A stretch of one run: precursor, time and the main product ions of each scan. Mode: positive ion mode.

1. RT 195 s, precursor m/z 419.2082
155.0736 (9), 167.0730 (17), 182.0715 (22), 183.0803 (9), 207.0568 (11), 251.0845 (22), 256.1078 (9), 275.0831 (9), 277.1017 (19), 285.0694 (10), 291.1303 (10), 313.2291 (10), 417.1163 (11), 419.2085 (100)

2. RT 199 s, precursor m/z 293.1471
121.0421 (26), 136.0648 (27), 139.0526 (100), 161.0672 (23), 163.0309 (21), 181.0409 (24), 189.0455 (19), 196.0912 (17), 207.0575 (44), 233.0727 (24), 251.0834 (47), 271.1371 (26), 277.0977 (27), 293.1470 (71)

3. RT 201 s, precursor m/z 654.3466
337.1086 (61), 338.1122 (15), 339.1174 (2), 654.3465 (100)

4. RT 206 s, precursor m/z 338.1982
89.0616 (27), 161.0680 (28), 163.0316 (38), 174.0743 (28), 181.0416 (27), 196.0890 (35), 207.0569 (59), 218.1028 (28), 233.0726 (50), 240.1141 (29), 251.0829 (100), 277.1001 (63), 315.1591 (80), 321.1263 (29)

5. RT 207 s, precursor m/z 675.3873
87.0467 (4), 89.0622 (14), 111.0454 (2), 133.0883 (27), 155.0727 (10), 163.0777 (6), 177.1137 (12), 221.1421 (3), 243.1223 (2), 337.1090 (10), 365.1415 (20), 366.1439 (3), 635.3915 (4), 673.3486 (100)

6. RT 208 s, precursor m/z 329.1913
89.0624 (12), 105.0358 (26), 125.0615 (3), 133.0897 (8), 149.0620 (100), 149.0968 (3), 150.0659 (5), 163.1135 (3), 177.1133 (4), 209.1210 (3), 219.0832 (2), 237.0937 (4), 241.0891 (3), 251.0747 (3)

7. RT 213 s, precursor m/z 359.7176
89.0619 (50), 105.0359 (58), 133.0879 (37), 163.0784 (100), 177.1151 (20), 196.0896 (25), 207.0565 (34), 218.1018 (26), 233.0710 (26), 240.1172 (18), 251.0837 (58), 277.0992 (40), 321.1263 (18), 337.1737 (55)

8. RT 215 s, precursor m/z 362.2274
58.0466 (6), 73.0315 (35), 80.0573 (14), 87.0473 (15), 89.0620 (100), 102.0699 (15), 105.0354 (15), 107.0513 (10), 111.0754 (5), 124.0826 (9), 133.0886 (54), 146.0960 (4), 163.0775 (11), 177.1157 (15)

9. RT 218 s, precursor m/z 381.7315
89.0624 (100), 133.0886 (79), 144.0798 (40), 155.1084 (35), 156.1401 (33), 177.1156 (38), 199.1476 (38), 207.0590 (26), 233.0745 (24), 251.0845 (47), 277.0996 (42), 359.1869 (35), 379.2178 (46), 380.1845 (24)

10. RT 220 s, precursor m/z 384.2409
58.0457 (6), 71.0523 (4), 73.0312 (34), 80.0569 (16), 87.0472 (14), 89.0626 (100), 90.0666 (7), 102.0700 (18), 107.0727 (4), 124.0828 (10), 133.0883 (60), 134.0915 (4), 146.0966 (5), 177.1144 (16)

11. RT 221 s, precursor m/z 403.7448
89.0625 (100), 102.0693 (13), 133.0878 (87), 177.1153 (40), 196.0874 (16), 207.0575 (23), 218.1017 (20), 233.0734 (17), 240.1149 (16), 251.0858 (31), 262.1258 (13), 277.1014 (32), 321.1264 (18), 381.2004 (36)

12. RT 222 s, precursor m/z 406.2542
58.0462 (4), 73.0315 (30), 80.0577 (15), 87.0471 (11), 89.0625 (100), 90.0654 (4), 102.0699 (26), 111.0763 (5), 124.0836 (18), 133.0884 (77), 134.0911 (5), 146.0970 (5), 155.1033 (4), 177.1152 (21)

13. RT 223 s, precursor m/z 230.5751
77.0413 (6), 95.0517 (12), 105.0361 (100), 106.0400 (10), 119.0036 (3), 149.0620 (52), 150.0652 (7), 160.9940 (11), 163.0308 (5), 179.0043 (29), 197.0149 (49), 198.0179 (4), 215.0259 (65), 216.0292 (7)

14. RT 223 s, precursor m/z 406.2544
58.0460 (6), 73.0317 (27), 80.0575 (17), 87.0462 (13), 89.0625 (100), 90.0659 (4), 102.0701 (18), 107.0725 (4), 111.0762 (4), 124.0828 (16), 133.0886 (58), 134.0919 (4), 146.0972 (3), 177.1156 (18)

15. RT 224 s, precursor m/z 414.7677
73.0316 (12), 80.0578 (13), 87.0472 (10), 89.0623 (100), 90.0663 (6), 102.0706 (18), 124.0839 (11), 133.0884 (94), 146.0960 (6), 155.1022 (6), 167.0720 (12), 177.1149 (31), 221.1440 (5), 233.0804 (10)

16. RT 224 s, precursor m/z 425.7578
87.0471 (13), 89.0618 (88), 102.0704 (12), 133.0884 (100), 144.0797 (20), 149.0619 (16), 177.1152 (42), 196.0871 (14), 207.0585 (16), 233.0724 (12), 240.1152 (16), 251.0850 (21), 277.1002 (20), 403.2145 (26)

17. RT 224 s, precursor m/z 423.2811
89.0623 (28), 102.0709 (5), 105.0360 (30), 133.0884 (27), 149.0622 (100), 150.0659 (9), 177.1142 (13), 211.1004 (16), 240.1144 (5), 247.0889 (10), 251.0824 (8), 277.1000 (6), 321.1291 (4), 403.2135 (7)

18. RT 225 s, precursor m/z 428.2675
73.0314 (33), 80.0578 (17), 87.0473 (12), 89.0621 (100), 102.0701 (30), 111.0758 (6), 124.0835 (21), 133.0885 (89), 134.0920 (6), 146.0971 (7), 155.1025 (6), 177.1147 (27), 221.1415 (5), 425.2257 (5)

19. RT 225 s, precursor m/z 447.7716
89.0622 (76), 102.0704 (14), 124.0835 (13), 133.0882 (100), 144.0794 (23), 166.0929 (10), 177.1151 (50), 196.0895 (10), 221.1412 (13), 233.0733 (9), 240.1157 (9), 251.0831 (15), 277.0992 (15), 425.2280 (15)

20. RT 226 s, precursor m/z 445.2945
89.0623 (76), 102.0703 (16), 124.0837 (13), 133.0885 (100), 144.0799 (15), 177.1147 (48), 218.1016 (11), 221.1417 (13), 233.0795 (29), 240.1165 (11), 251.0831 (15), 262.1285 (11), 277.0994 (13), 425.2279 (18)

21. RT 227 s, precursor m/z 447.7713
89.0624 (83), 102.0697 (14), 124.0837 (11), 133.0883 (100), 144.0797 (15), 177.1151 (48), 218.1030 (11), 221.1414 (11), 233.0741 (10), 240.1152 (10), 251.0836 (15), 262.1275 (8), 277.0996 (14), 425.2297 (17)

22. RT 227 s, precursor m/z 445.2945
73.0321 (9), 89.0624 (92), 102.0706 (13), 124.0838 (15), 133.0886 (100), 177.1152 (41), 196.0885 (9), 218.1022 (10), 221.1418 (12), 233.0809 (41), 251.0825 (14), 262.1282 (13), 277.0992 (11), 425.2277 (16)

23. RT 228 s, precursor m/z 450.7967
73.0313 (12), 80.0575 (16), 87.0473 (9), 89.0621 (85), 102.0704 (21), 124.0839 (15), 133.0885 (100), 144.0795 (8), 146.0960 (6), 155.1015 (6), 177.1152 (32), 221.1426 (6), 447.7440 (27), 448.2429 (13)

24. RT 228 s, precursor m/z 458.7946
73.0314 (10), 80.0573 (10), 87.0469 (11), 89.0622 (85), 90.0655 (5), 102.0703 (20), 124.0834 (16), 133.0885 (100), 134.0920 (7), 144.0796 (7), 146.0967 (6), 155.1021 (7), 177.1149 (42), 221.1410 (7)

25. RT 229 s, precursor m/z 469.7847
87.0468 (8), 89.0624 (76), 102.0704 (13), 124.0837 (12), 133.0884 (100), 144.0800 (20), 166.0927 (9), 177.1151 (47), 221.1420 (12), 240.1158 (9), 251.0835 (11), 262.1301 (8), 277.1003 (9), 447.2414 (11)

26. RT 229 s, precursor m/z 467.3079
87.0469 (7), 89.0623 (68), 102.0700 (13), 124.0835 (12), 133.0885 (100), 144.0801 (15), 155.1020 (7), 166.0928 (7), 177.1151 (42), 221.1422 (9), 240.1157 (8), 251.0839 (10), 277.0994 (9), 447.2411 (12)

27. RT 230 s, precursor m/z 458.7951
73.0311 (12), 80.0574 (12), 87.0467 (12), 89.0625 (100), 90.0662 (5), 102.0704 (22), 124.0833 (14), 133.0885 (96), 134.0915 (5), 144.0795 (7), 146.0960 (5), 155.1021 (5), 177.1156 (39), 221.1424 (6)

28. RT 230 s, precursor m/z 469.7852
89.0625 (85), 102.0703 (14), 124.0838 (12), 133.0884 (100), 144.0800 (19), 177.1150 (48), 207.0574 (7), 218.1021 (8), 221.1416 (14), 233.0736 (8), 240.1167 (7), 251.0837 (9), 277.0998 (10), 447.2433 (13)

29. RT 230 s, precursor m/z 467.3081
73.0315 (10), 87.0471 (11), 89.0621 (88), 102.0702 (13), 124.0836 (12), 133.0883 (100), 144.0796 (17), 155.1030 (9), 166.0944 (9), 177.1150 (48), 221.1409 (10), 251.0824 (13), 277.1012 (8), 447.2408 (15)

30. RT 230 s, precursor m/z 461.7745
73.0312 (10), 80.0576 (11), 87.0473 (10), 89.0618 (94), 90.0665 (7), 102.0704 (17), 111.0761 (6), 124.0833 (10), 133.0887 (100), 134.0910 (10), 144.0791 (8), 177.1153 (37), 221.1421 (7), 233.0816 (7)

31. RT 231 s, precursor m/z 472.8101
73.0315 (20), 80.0575 (17), 87.0470 (10), 89.0622 (85), 102.0702 (27), 111.0755 (7), 124.0835 (20), 133.0882 (100), 134.0916 (6), 146.0970 (8), 155.1028 (6), 177.1150 (29), 469.7574 (9), 470.2570 (5)

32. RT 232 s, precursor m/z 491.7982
87.0468 (7), 89.0623 (75), 102.0704 (12), 124.0835 (11), 133.0885 (100), 134.0920 (7), 144.0798 (21), 155.1021 (9), 166.0931 (11), 177.1150 (52), 221.1413 (12), 240.1164 (7), 251.0842 (7), 469.2549 (9)

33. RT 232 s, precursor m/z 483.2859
73.0316 (10), 80.0575 (9), 87.0469 (10), 89.0623 (91), 102.0703 (20), 124.0834 (16), 131.0726 (5), 133.0884 (100), 134.0920 (7), 144.0796 (9), 146.0972 (6), 155.1022 (6), 177.1151 (38), 221.1413 (8)

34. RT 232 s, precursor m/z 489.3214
87.0468 (7), 89.0623 (70), 102.0699 (11), 124.0836 (11), 133.0885 (100), 144.0798 (20), 155.1028 (6), 166.0932 (9), 177.1149 (47), 221.1414 (12), 240.1154 (6), 251.0827 (9), 277.1000 (8), 469.2552 (10)

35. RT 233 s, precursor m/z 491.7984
73.0316 (10), 80.0574 (12), 87.0468 (9), 89.0622 (78), 102.0700 (21), 124.0828 (23), 133.0887 (100), 134.0924 (7), 144.0800 (10), 146.0960 (7), 155.1021 (6), 177.1151 (40), 221.1418 (9), 251.0840 (5)

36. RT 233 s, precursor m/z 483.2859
73.0317 (10), 80.0579 (11), 87.0470 (11), 89.0622 (91), 102.0697 (22), 111.0776 (5), 124.0829 (19), 131.0760 (5), 133.0885 (100), 144.0781 (9), 155.1031 (6), 177.1148 (38), 185.0828 (6), 221.1418 (9)

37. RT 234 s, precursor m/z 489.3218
73.0314 (16), 80.0574 (15), 87.0468 (15), 89.0620 (100), 102.0701 (31), 124.0835 (21), 133.0884 (100), 144.0796 (10), 146.0970 (8), 155.1015 (10), 166.0931 (6), 177.1152 (37), 221.1406 (7), 475.1770 (11)

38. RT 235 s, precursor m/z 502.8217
73.0318 (7), 80.0575 (9), 87.0468 (9), 89.0623 (81), 102.0704 (18), 124.0835 (15), 131.0725 (5), 133.0885 (100), 134.0917 (7), 144.0794 (9), 146.0968 (6), 155.1025 (8), 177.1150 (42), 221.1418 (9)

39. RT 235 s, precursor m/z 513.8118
87.0465 (8), 89.0625 (74), 102.0703 (12), 124.0835 (12), 133.0883 (100), 134.0925 (7), 144.0800 (24), 155.1021 (6), 166.0932 (12), 177.1150 (51), 178.1181 (6), 188.1062 (6), 221.1422 (14), 491.2682 (6)

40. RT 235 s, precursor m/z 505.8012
73.0312 (9), 80.0576 (8), 87.0465 (13), 89.0625 (88), 102.0704 (16), 124.0833 (14), 131.0731 (6), 133.0886 (100), 134.0919 (10), 144.0799 (9), 155.1028 (7), 177.1151 (42), 178.1194 (5), 221.1416 (8)

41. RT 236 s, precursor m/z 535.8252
87.0470 (6), 89.0624 (65), 102.0702 (12), 124.0836 (10), 131.0726 (5), 133.0885 (100), 134.0916 (8), 144.0799 (28), 155.1026 (9), 166.0927 (16), 177.1150 (55), 178.1187 (5), 188.1064 (7), 221.1412 (16)

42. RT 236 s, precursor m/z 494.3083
73.0324 (15), 80.0572 (13), 87.0468 (13), 89.0617 (100), 102.0696 (17), 124.0826 (21), 133.0888 (93), 134.0931 (14), 145.1049 (10), 177.1149 (26), 414.3435 (9), 475.1794 (9), 491.2639 (12), 492.2650 (9)

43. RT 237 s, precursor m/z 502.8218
80.0580 (7), 87.0468 (7), 89.0625 (97), 90.0662 (6), 102.0707 (17), 103.0419 (6), 124.0841 (14), 133.0885 (100), 134.0918 (10), 144.0782 (8), 155.1040 (7), 177.1151 (40), 221.1414 (7), 447.2445 (6)

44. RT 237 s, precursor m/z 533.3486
87.0469 (7), 89.0623 (72), 102.0700 (13), 124.0834 (13), 133.0885 (100), 134.0919 (7), 144.0798 (24), 146.0967 (6), 155.1021 (9), 166.0932 (13), 177.1152 (56), 188.1065 (7), 221.1422 (17), 513.2822 (5)

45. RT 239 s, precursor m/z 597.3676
87.0469 (8), 89.0623 (69), 101.0618 (15), 102.0695 (9), 124.0848 (8), 133.0886 (100), 134.0908 (10), 145.0882 (13), 177.1153 (32), 337.1094 (6), 560.3181 (16), 560.8217 (9), 576.2894 (7), 595.3416 (8)

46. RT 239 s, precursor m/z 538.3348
73.0315 (16), 80.0573 (19), 87.0468 (14), 89.0623 (85), 90.0657 (4), 102.0703 (33), 111.0751 (6), 124.0833 (25), 133.0885 (100), 134.0923 (7), 146.0967 (10), 155.1018 (10), 177.1151 (32), 535.2971 (4)

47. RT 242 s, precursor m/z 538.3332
80.0577 (14), 87.0469 (18), 89.0620 (84), 102.0701 (28), 124.0826 (16), 131.0731 (10), 133.0879 (100), 134.0916 (9), 146.0964 (9), 155.1039 (11), 177.1145 (30), 247.0889 (18), 265.1005 (11), 535.3004 (9)

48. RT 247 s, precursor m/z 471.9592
73.0313 (15), 80.0573 (11), 87.0471 (16), 89.0623 (100), 90.0662 (6), 101.0620 (15), 102.0699 (20), 124.0831 (12), 131.0729 (4), 133.0882 (85), 134.0914 (6), 145.0883 (18), 155.1032 (5), 177.1152 (20)

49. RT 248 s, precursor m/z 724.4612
87.0469 (11), 89.0623 (57), 101.0617 (7), 131.0730 (7), 133.0884 (100), 145.0884 (9), 175.0996 (8), 177.1153 (40), 221.1413 (8), 481.2694 (6), 525.2950 (7), 569.3209 (6), 613.3477 (7), 657.3748 (5)

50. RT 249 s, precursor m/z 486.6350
73.0317 (13), 80.0574 (9), 87.0472 (14), 89.0625 (100), 90.0658 (5), 101.0621 (13), 102.0700 (15), 124.0834 (13), 133.0886 (83), 134.0919 (6), 145.0885 (12), 146.0954 (5), 155.1027 (4), 177.1152 (23)

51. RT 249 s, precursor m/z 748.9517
87.0468 (10), 89.0624 (54), 101.0624 (6), 131.0729 (8), 133.0885 (100), 134.0918 (7), 145.0883 (9), 175.0994 (7), 177.1153 (45), 221.1420 (9), 525.2953 (6), 569.3225 (7), 613.3481 (7), 657.3755 (7)

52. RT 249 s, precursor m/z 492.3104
73.0314 (9), 80.0579 (8), 87.0470 (11), 89.0625 (94), 101.0627 (10), 102.0708 (14), 124.0836 (10), 133.0885 (100), 134.0917 (7), 145.0885 (18), 177.1154 (34), 349.1884 (7), 437.2403 (10), 481.2670 (14)

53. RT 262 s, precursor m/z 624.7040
89.0595 (9), 133.0843 (13), 177.1093 (5), 393.9632 (2), 475.9846 (2), 477.9800 (4), 539.9952 (10), 558.0062 (3), 622.0176 (100), 623.0206 (18)

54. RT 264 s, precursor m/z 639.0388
87.0425 (11), 89.0588 (73), 101.0574 (6), 102.0663 (10), 124.0779 (11), 133.0831 (100), 134.0863 (8), 144.0740 (7), 145.0825 (11), 155.0958 (8), 177.1077 (41), 221.1325 (7), 569.2997 (6), 613.3254 (8)

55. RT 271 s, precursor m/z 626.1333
89.0621 (8), 133.0879 (12), 177.1136 (5), 337.1096 (4), 478.9966 (3), 540.0121 (3), 541.0140 (8), 559.0206 (3), 622.0337 (11), 623.0372 (100), 624.0396 (19)

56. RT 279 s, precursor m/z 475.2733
105.0353 (21), 117.0946 (7), 163.0776 (100), 164.0820 (11), 239.1307 (32), 253.1957 (6), 255.2161 (6), 261.1123 (25), 262.1145 (7), 281.2290 (27), 282.2332 (7), 299.2399 (25), 300.2440 (7), 472.3318 (6)

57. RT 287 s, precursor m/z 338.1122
79.0596 (26), 85.0293 (39), 105.0733 (28), 109.1027 (26), 133.1070 (36), 151.0780 (27), 175.1126 (22), 179.1112 (29), 338.1109 (100)

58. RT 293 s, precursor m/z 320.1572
95.0883 (8), 107.0516 (100), 147.0823 (7), 170.0704 (65), 179.0748 (42), 188.0811 (34), 197.0879 (15), 215.0286 (7), 231.0702 (17), 233.0854 (9), 249.0817 (21), 251.0979 (23), 267.0953 (42), 268.0955 (9)

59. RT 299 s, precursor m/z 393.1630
124.0900 (20), 133.1031 (9), 145.1033 (13), 147.1209 (10), 157.1038 (8), 159.1205 (14), 204.0456 (18), 211.1529 (11), 241.1131 (8), 253.1995 (25), 254.2071 (18), 307.0896 (100), 308.0884 (14), 391.2120 (9)

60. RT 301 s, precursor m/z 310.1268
71.0160 (9), 100.0235 (9), 109.1037 (2), 116.0188 (26), 117.0217 (2), 118.0343 (18), 166.9584 (100), 167.9617 (3), 168.9549 (4), 184.9694 (7)

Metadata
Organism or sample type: Homo sapiens
Mass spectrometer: maXis
Preparation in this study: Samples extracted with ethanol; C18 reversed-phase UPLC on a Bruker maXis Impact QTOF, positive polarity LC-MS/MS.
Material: feces
Clinical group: healthy late preterm infant
Method: C18 RP-UPLC maXis Impact positive mode
